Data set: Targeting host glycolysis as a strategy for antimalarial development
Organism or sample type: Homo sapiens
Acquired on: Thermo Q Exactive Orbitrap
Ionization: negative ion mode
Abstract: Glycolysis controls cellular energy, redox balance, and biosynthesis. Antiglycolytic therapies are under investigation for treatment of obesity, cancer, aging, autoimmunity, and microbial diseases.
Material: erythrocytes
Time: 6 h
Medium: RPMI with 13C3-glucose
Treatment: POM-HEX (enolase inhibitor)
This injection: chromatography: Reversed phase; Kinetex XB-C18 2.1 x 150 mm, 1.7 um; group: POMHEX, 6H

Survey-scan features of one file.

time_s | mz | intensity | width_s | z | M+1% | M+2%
70 | 515.047 | 3.5e5 | 3 | - | - | -
70 | 124.006 | 3.5e5 | 3 | - | - | -
70 | 118.049 | 3.4e5 | 6 | - | - | -
70 | 180.049 | 3.2e5 | 3 | - | - | -
70 | 491.003 | 3.0e5 | 3 | - | - | -
70 | 227.064 | 3.0e5 | 3 | - | - | -
70 | 403.055 | 2.9e5 | 3 | - | - | -
70 | 312.926 | 2.9e5 | 5 | - | - | -
70 | 130.049 | 2.8e5 | 5 | - | - | -
70 | 113.034 | 2.8e5 | 6 | - | - | -
70 | 344.032 | 2.7e5 | 3 | - | - | -
70 | 125.034 | 2.6e5 | 8 | - | - | -
70 | 181.070 | 2.6e5 | 5 | - | - | -
70 | 499.074 | 2.6e5 | 3 | - | - | -
70 | 122.043 | 2.5e5 | 3 | - | - | -
70 | 61.019 | 2.3e5 | 4 | - | - | -
70 | 209.003 | 2.3e5 | 4 | - | - | -
70 | 296.952 | 2.3e5 | 9 | - | - | -
70 | 328.058 | 2.3e5 | 3 | - | - | -
70 | 131.033 | 2.2e5 | 3 | - | - | -
70 | 409.000 | 2.1e5 | 3 | - | - | -
70 | 322.955 | 2.1e5 | 3 | - | - | -
70 | 501.032 | 2.0e5 | 2 | - | - | -
70 | 362.129 | 1.8e5 | 3 | - | - | -
70 | 418.973 | 1.8e5 | 3 | - | - | -
70 | 394.929 | 1.8e5 | 9 | - | - | -
70 | 377.053 | 1.8e5 | 2 | - | - | -
70 | 493.000 | 1.8e5 | 3 | - | - | -
70 | 395.023 | 1.8e5 | 3 | - | - | -
70 | 306.981 | 1.7e5 | 9 | - | - | -
70 | 475.029 | 1.7e5 | 3 | - | - | -
70 | 410.903 | 1.7e5 | 3 | - | - | -
70 | 224.977 | 1.7e5 | 9 | - | - | -
70 | 149.044 | 1.6e5 | 3 | - | - | -
70 | 476.988 | 1.6e5 | 2 | - | - | -
70 | 506.977 | 1.5e5 | 3 | - | - | -
70 | 291.007 | 1.5e5 | 3 | - | - | -
70 | 466.958 | 1.5e5 | 3 | - | - | -
70 | 315.017 | 1.4e5 | 4 | - | - | -
70 | 468.956 | 1.4e5 | 3 | - | - | -
